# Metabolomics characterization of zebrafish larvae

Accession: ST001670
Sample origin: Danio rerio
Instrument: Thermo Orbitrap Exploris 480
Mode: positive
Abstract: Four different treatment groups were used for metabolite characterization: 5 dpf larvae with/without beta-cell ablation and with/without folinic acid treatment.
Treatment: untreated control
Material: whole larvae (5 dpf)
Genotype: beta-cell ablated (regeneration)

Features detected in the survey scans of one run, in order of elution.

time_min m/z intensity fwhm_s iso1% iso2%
6.23 146.081 1.0e5 3 - -
6.23 485.236 9.7e4 5 - -
6.23 644.401 9.0e4 7 - -
6.23 158.051 8.0e4 4 - -
6.23 304.150 8.0e4 5 - -
6.24 159.058 7.2e5 4 - -
6.24 399.337 6.1e5 3 30 -
6.24 379.159 4.8e5 3 - -
6.24 377.146 4.6e5 14 - -
6.24 457.146 3.9e5 3 21 -
6.24 399.260 3.3e5 4 15 -
6.24 330.130 2.3e5 4 - -
6.24 205.071 2.2e5 14 - -
6.24 219.098 2.1e5 4 - -
6.24 203.103 2.0e5 4 - -
6.24 443.287 2.0e5 5 - -
6.24 212.067 1.9e5 5 - -
6.24 275.172 1.9e5 4 - -
6.24 182.067 1.8e5 8 - -
6.24 301.096 1.6e5 4 - -
6.24 330.337 1.6e5 7 - -
6.24 316.223 1.6e5 5 - -
6.24 346.332 1.5e5 34 - -
6.24 372.135 1.5e5 3 - -
6.24 252.038 1.2e5 4 - -
6.24 72.026 1.2e5 3 - -
6.24 209.201 1.1e5 3 - -
6.24 333.123 1.1e5 3 - -
6.24 329.128 1.0e5 4 - -
6.24 395.132 1.0e5 3 - -
6.24 459.129 9.9e4 4 - -
6.24 157.050 9.3e4 8 - -
6.24 385.106 9.0e4 3 - -
6.24 312.119 8.2e4 3 - -
6.24 374.203 7.9e4 3 - -
6.24 278.106 7.2e4 12 - -
6.25 302.208 7.2e5 5 13 -
6.25 342.239 5.5e5 5 17 -
6.25 192.069 4.8e5 5 - -
6.25 196.064 3.9e5 4 - -
6.25 304.226 2.7e5 7 - -
6.25 281.161 2.6e5 4 - -
6.25 319.246 2.5e5 5 - -
6.25 402.358 2.1e5 4 22 -
6.25 416.250 1.7e5 4 - -
6.25 284.331 1.6e5 5 - -
6.25 304.300 1.6e5 5 - -
6.25 508.277 1.5e5 5 - -
6.25 158.067 1.3e5 5 - -
6.25 239.098 1.3e5 7 - -
6.25 336.068 1.0e5 3 - -
6.25 542.356 8.8e4 3 - -
6.25 195.123 8.6e4 13 - -
6.25 188.092 8.2e4 15 - -
6.25 244.093 8.0e4 10 - -
6.27 267.134 2.7e5 4 - -
6.27 318.081 2.4e5 6 - -
6.27 278.088 2.4e5 6 - -
6.27 299.105 2.4e5 5 - -
6.27 312.155 2.2e5 5 - -
6.27 227.103 2.2e5 5 - -
6.27 372.347 1.4e5 5 - -
6.27 373.245 1.1e5 5 - -
6.27 162.058 1.0e5 3 - -
6.27 201.087 8.8e4 4 - -
6.27 306.145 8.2e4 3 - -
6.27 167.069 7.2e4 3 - -
6.28 223.108 6.5e5 4 - -
6.28 275.143 3.2e5 4 - -
6.28 252.073 3.0e5 5 - -
6.28 362.287 2.6e5 5 - -
6.28 236.139 2.1e5 3 - -
6.28 168.072 1.6e5 5 - -
6.28 428.374 1.6e5 4 - -
6.28 261.154 1.3e5 3 - -
6.28 200.092 1.2e5 4 - -
6.28 398.191 1.1e5 14 - -
6.28 361.283 9.4e4 3 - -
6.28 431.105 9.4e4 4 - -
6.28 346.311 9.1e4 6 - -
6.28 378.149 8.2e4 13 - -
6.28 261.145 8.0e4 6 - -
6.28 373.322 7.8e4 3 - -
6.28 241.080 7.6e4 3 - -
6.29 253.118 5.1e5 9 14 -
6.29 351.337 5.0e5 4 22 -
6.29 332.218 3.1e5 5 - -
6.29 183.186 3.0e5 3 - -
6.29 476.251 2.9e5 4 29 -
6.29 226.097 2.5e5 4 - -
6.29 397.129 1.8e5 5 - -
6.29 286.311 1.6e5 5 - -
6.29 267.153 1.1e5 5 - -
6.29 257.035 1.0e5 3 - -
6.29 350.260 1.0e5 5 - -
6.29 226.118 8.5e4 4 - -
6.29 455.240 8.5e4 3 - -
6.29 275.160 8.4e4 5 - -
6.29 345.138 8.4e4 3 - -
6.29 285.102 8.0e4 5 - -
6.29 225.090 7.9e4 3 - -
6.29 452.421 7.6e4 3 - -
6.29 234.062 7.2e4 4 - -
6.30 387.260 5.7e5 3 22 -
6.30 263.139 3.1e5 4 - -
6.30 272.186 2.7e5 4 - -
6.30 318.202 2.2e5 4 - -
6.30 459.282 1.6e5 5 - -
6.30 439.292 1.1e5 5 - -
6.30 258.169 1.0e5 13 - -
6.30 182.081 1.0e5 12 - -
6.30 325.322 8.5e4 3 - -
6.30 426.406 7.6e4 3 - -
6.30 335.241 7.2e4 3 - -
6.31 294.145 4.6e5 4 15 -
6.31 229.182 4.0e5 4 - -
6.31 288.192 2.5e5 7 - -
6.31 252.123 2.4e5 10 - -
6.31 221.096 1.4e5 5 - -
6.31 306.049 1.0e5 16 - -
6.31 157.170 9.7e4 3 - -
6.31 430.389 8.0e4 5 - -
6.31 304.187 7.7e4 5 - -
6.31 228.179 7.6e4 3 - -
6.32 274.274 2.9e5 10 - -
6.32 337.143 1.5e5 41 - -
6.32 341.353 9.0e4 3 - -
6.32 283.140 7.8e4 7 - -
6.33 328.223 3.5e5 5 19 -
6.33 213.115 2.8e5 3 - -
6.33 292.129 1.8e5 5 - -
6.33 202.038 1.5e5 3 - -
6.33 346.055 1.1e5 14 - -
6.33 290.171 1.0e5 19 - -
6.33 323.181 8.3e4 3 - -
6.33 187.060 8.0e4 10 - -
6.34 112.051 4.6e5 12 - -
6.34 389.149 3.4e5 5 18 -
6.34 188.128 3.3e5 16 13 -
6.34 274.101 3.0e5 3 - -
6.34 355.369 2.9e5 4 20 -
6.34 298.097 2.7e5 24 - -
6.34 546.488 2.1e5 9 33 -
6.34 410.129 1.6e5 14 - -
6.34 296.158 1.5e5 3 - -
6.34 251.106 1.4e5 4 - -
6.34 208.064 1.1e5 5 - -
6.34 199.144 9.9e4 3 - -
6.34 231.117 8.5e4 3 - -
6.36 363.166 4.4e5 4 25 -
6.36 314.208 2.2e5 4 - -
6.36 315.128 1.9e5 3 - -
6.36 245.177 1.4e5 10 - -
6.36 347.268 1.0e5 9 - -
6.36 361.152 7.9e4 3 - -
6.36 271.090 7.5e4 5 - -
6.37 174.185 3.4e5 3 - -
6.37 403.198 2.0e5 5 28 -
6.37 285.156 1.4e5 10 - -
6.37 304.212 1.2e5 7 - -
6.37 305.113 9.3e4 5 - -
6.37 385.244 8.8e4 7 - -
6.38 280.129 2.2e5 5 - -
6.38 270.120 1.1e5 9 - -
6.38 219.134 8.9e4 6 - -
6.39 258.124 5.1e5 3 14 -
6.39 245.092 3.0e5 4 16 -
6.39 156.636 1.7e5 5 - -
6.39 283.129 1.3e5 4 - -
6.39 249.108 1.1e5 8 - -
6.39 305.202 8.5e4 4 - -
6.39 159.092 8.4e4 4 - -
6.39 312.264 8.2e4 5 - -
6.40 229.110 4.2e5 3 - -
6.40 276.070 3.3e5 8 - -
6.40 429.271 1.7e5 10 32 -
6.40 345.192 1.4e5 3 - -
6.40 307.096 9.5e4 7 - -
6.40 284.100 7.9e4 3 - -
6.41 237.123 2.7e5 5 16 -
6.41 202.021 1.6e5 10 - -
6.41 227.070 1.5e5 9 - -
6.41 359.229 9.2e4 9 - -
6.41 429.100 8.7e4 16 - -
6.41 227.106 8.4e4 3 - -
6.41 204.053 7.3e4 7 - -
6.42 156.152 2.8e5 3 - -
6.42 167.011 1.4e5 10 - -
6.42 252.109 1.3e5 16 - -
6.42 306.152 8.8e4 5 - -
6.44 247.094 6.1e5 17 13 -
6.44 328.134 1.5e5 5 - -
6.44 288.142 1.1e5 5 - -
6.44 304.082 9.1e4 5 - -
6.44 86.096 9.0e4 11 - -
6.45 136.062 3.1e5 37 - -
6.45 214.163 2.9e5 5 - -
6.45 227.064 2.4e5 5 - -
6.45 162.046 1.3e5 7 - -
6.45 247.167 1.1e5 31 - -
6.45 205.082 9.7e4 5 - -
6.45 264.090 8.6e4 6 - -
6.46 302.196 1.7e5 7 - -
6.46 404.145 1.1e5 5 - -
6.46 153.139 7.9e4 3 - -
6.47 209.104 1.0e5 12 - -
6.47 186.058 8.4e4 31 - -
6.48 307.044 3.3e5 6 - -
6.48 300.075 3.1e5 5 - -
6.48 312.061 2.8e5 6 - -
6.48 305.092 2.3e5 6 - -
6.48 234.062 2.2e5 6 - -
6.48 274.055 2.1e5 5 - -
6.48 159.146 1.4e5 3 - -
6.48 206.067 1.3e5 6 - -
6.48 145.047 1.1e5 8 - -
6.48 474.199 8.9e4 6 - -
6.48 159.028 8.8e4 5 - -
6.48 273.102 8.6e4 10 - -
6.48 260.222 8.4e4 18 - -
6.49 302.150 5.6e5 16 - -
6.49 198.105 3.7e5 7 - -
6.49 278.093 3.1e5 7 - -
6.49 246.145 2.0e5 10 - -
6.49 130.050 8.6e4 7 - -
6.49 316.049 7.6e4 6 - -
6.49 172.060 7.4e4 7 - -
6.50 244.108 5.9e5 4 15 -
6.50 220.087 3.9e5 5 - -
6.50 187.108 1.6e5 4 - -
6.50 268.089 1.0e5 5 - -
6.52 348.104 5.9e5 5 13 -
6.52 442.120 1.7e5 5 - -
6.52 300.116 1.6e5 6 - -
6.52 227.043 1.3e5 6 - -
6.52 210.103 9.6e4 3 - -
6.52 367.143 8.4e4 6 - -
6.52 178.123 8.3e4 17 - -
6.53 314.161 3.7e5 5 19 -
6.53 149.628 1.4e5 5 - -
6.53 447.136 1.3e5 5 - -
6.53 425.155 1.0e5 5 - -
6.54 273.121 1.9e5 7 - -
6.54 244.129 1.7e5 8 - -
6.54 89.107 1.6e5 29 - -
6.54 420.138 1.3e5 5 - -
6.54 298.249 1.1e5 5 - -
6.54 192.159 7.7e4 4 - -
6.55 153.054 6.0e5 8 7 -
6.55 186.112 4.6e5 7 - -
6.55 210.110 2.1e5 6 - -
6.55 265.075 1.8e5 8 - -
6.55 102.128 1.3e5 4 - -
6.55 129.066 1.0e5 27 - -
6.55 761.456 9.6e4 8 48 -
6.55 175.036 8.4e4 8 - -
6.56 162.059 4.0e5 8 - -
6.56 197.115 2.4e5 8 - -
6.56 219.134 1.9e5 9 - -
6.56 262.130 7.5e4 10 - -
6.57 168.052 4.8e5 8 - -
6.57 760.223 1.6e5 5 - -
6.57 210.062 1.3e5 8 - -
6.57 153.041 1.1e5 7 - -
6.57 268.129 1.1e5 10 - -
6.57 196.021 9.6e4 7 - -
6.57 300.181 9.0e4 7 - -
6.57 279.180 7.8e4 17 - -
6.58 387.112 2.5e5 7 19 -
6.58 163.109 1.5e5 8 - -
6.58 655.183 1.2e5 4 35 -
6.58 170.129 8.3e4 23 - -
6.59 74.096 2.6e5 166 - -
6.59 357.177 1.5e5 5 - -
6.59 341.062 8.2e4 7 - -
6.59 283.129 8.1e4 6 - -
6.61 244.154 3.9e5 7 14 -
6.61 194.118 2.1e5 32 - -
6.61 526.153 9.4e4 5 - -
6.62 154.138 2.8e5 9 - -
6.62 389.142 2.3e5 6 17 -
6.62 94.045 1.1e5 21 - -
6.62 218.081 1.0e5 8 - -
6.62 303.154 7.9e4 10 - -
6.63 356.147 4.0e5 5 19 -
6.63 306.049 8.5e4 6 - -
6.63 192.138 7.9e4 6 - -
6.63 373.154 7.5e4 5 - -
6.64 411.125 4.0e5 5 14 -
6.64 202.034 3.8e5 10 - -
6.64 345.102 3.0e5 6 14 -
6.64 213.187 2.5e5 5 - -
6.64 526.176 2.1e5 4 24 -
6.64 235.108 1.5e5 7 - -
6.64 343.086 1.1e5 8 - -
6.64 275.124 7.8e4 5 - -
6.65 402.130 5.9e5 5 20 -
6.65 158.084 4.5e5 7 - -
6.65 296.149 2.1e5 6 - -
6.65 206.094 1.5e5 7 - -
6.65 181.055 1.0e5 16 - -
6.66 228.080 5.8e5 6 9 6
6.66 157.076 4.8e5 7 15 -
6.66 221.092 2.3e5 7 - -
6.66 265.139 7.7e4 9 - -
6.67 220.083 4.8e5 7 10 -
6.67 146.060 3.2e5 6 13 -
6.67 239.090 3.1e5 8 - -
6.67 156.040 3.0e5 5 - -
6.67 219.076 2.0e5 7 - -
6.67 160.037 1.9e5 5 - -
6.67 170.060 1.6e5 6 - -
6.67 314.208 1.6e5 7 21 -
6.67 218.128 1.4e5 6 - -
6.67 346.055 1.3e5 6 - -
6.67 199.001 1.3e5 43 - -
6.67 144.081 1.2e5 7 - -
6.67 251.124 1.1e5 5 - -
6.67 175.086 9.6e4 8 - -
6.67 287.088 8.3e4 7 - -
6.67 320.084 8.2e4 9 - -
6.67 243.053 7.8e4 5 - -
6.67 200.104 7.4e4 7 - -
6.69 160.076 1.1e5 6 - -
6.69 130.065 1.1e5 7 - -
6.69 237.087 1.0e5 6 - -
6.69 261.072 9.8e4 9 - -
6.69 228.098 9.3e4 6 - -
6.69 176.011 7.4e4 5 - -
6.70 497.163 5.5e5 7 25 -
6.70 475.180 2.6e5 6 21 -
6.70 198.062 2.4e5 8 - -
6.70 307.144 2.1e5 5 29 -
6.70 131.049 1.7e5 7 - -
6.70 194.067 9.2e4 8 - -
6.71 167.083 1.9e5 6 - -
6.71 262.119 1.1e5 4 - -
6.71 257.067 9.4e4 5 - -
6.72 176.113 5.8e5 6 - -
6.72 178.134 5.4e5 5 12 -
6.72 149.060 3.6e5 7 12 -
6.72 359.125 1.5e5 26 - -
6.72 716.206 1.5e5 5 - -
6.72 403.172 1.2e5 5 - -
6.72 174.112 8.1e4 33 - -
6.72 388.135 7.6e4 5 - -
6.73 95.115 2.4e5 18 - -
6.73 103.054 1.7e5 6 - -
6.73 89.620 1.7e5 10 - -
6.73 301.096 1.7e5 5 - -
6.73 239.113 1.6e5 6 - -
6.73 196.047 1.6e5 6 - -
6.73 124.024 1.3e5 31 - -
6.73 190.086 1.2e5 5 - -
6.73 248.077 1.2e5 5 - -
6.73 430.162 1.1e5 11 - -
6.73 210.050 1.1e5 6 - -
6.73 369.112 1.0e5 5 - -
6.73 181.060 9.6e4 5 - -
6.73 257.259 9.6e4 14 - -
6.73 264.054 8.7e4 7 - -
6.73 274.176 7.8e4 7 - -
6.73 429.271 7.5e4 7 - -
6.74 519.220 3.8e5 5 23 -
6.74 541.202 1.2e5 5 - -
6.74 441.136 1.2e5 4 - -
6.74 379.149 1.1e5 6 - -
6.74 188.176 9.8e4 22 - -
6.74 206.067 8.5e4 3 - -
6.74 89.731 7.8e4 9 - -
6.74 503.160 7.6e4 4 - -
6.75 504.171 3.0e5 5 - -
6.75 439.169 8.4e4 5 - -
6.76 112.051 4.6e5 5 - -
6.76 255.111 1.6e5 5 - -
6.76 224.092 1.5e5 6 - -
6.76 274.055 1.3e5 7 - -
6.76 408.180 1.1e5 9 - -
6.76 487.178 8.1e4 5 - -
6.76 375.098 7.9e4 10 - -
6.78 256.090 7.2e5 10 18 4
6.78 266.075 6.7e5 5 10 -
6.78 136.087 5.3e5 4 - -
6.78 204.044 3.5e5 5 - -
6.78 297.102 3.5e5 7 - -
6.78 278.096 3.3e5 5 - -
6.78 330.202 3.2e5 11 - -
6.78 133.099 2.9e5 3 - -
6.78 259.086 2.4e5 7 - -
6.78 77.091 2.3e5 18 - -
6.78 282.049 2.2e5 5 - -
6.78 175.119 1.8e5 12 - -
6.78 276.181 1.8e5 6 - -
6.78 119.055 1.6e5 6 - -
6.78 335.128 1.3e5 5 - -
6.78 260.039 1.3e5 6 - -
6.78 294.070 1.2e5 5 - -
6.78 499.200 1.0e5 4 - -
6.78 176.139 8.8e4 8 - -
6.78 352.184 7.6e4 6 - -
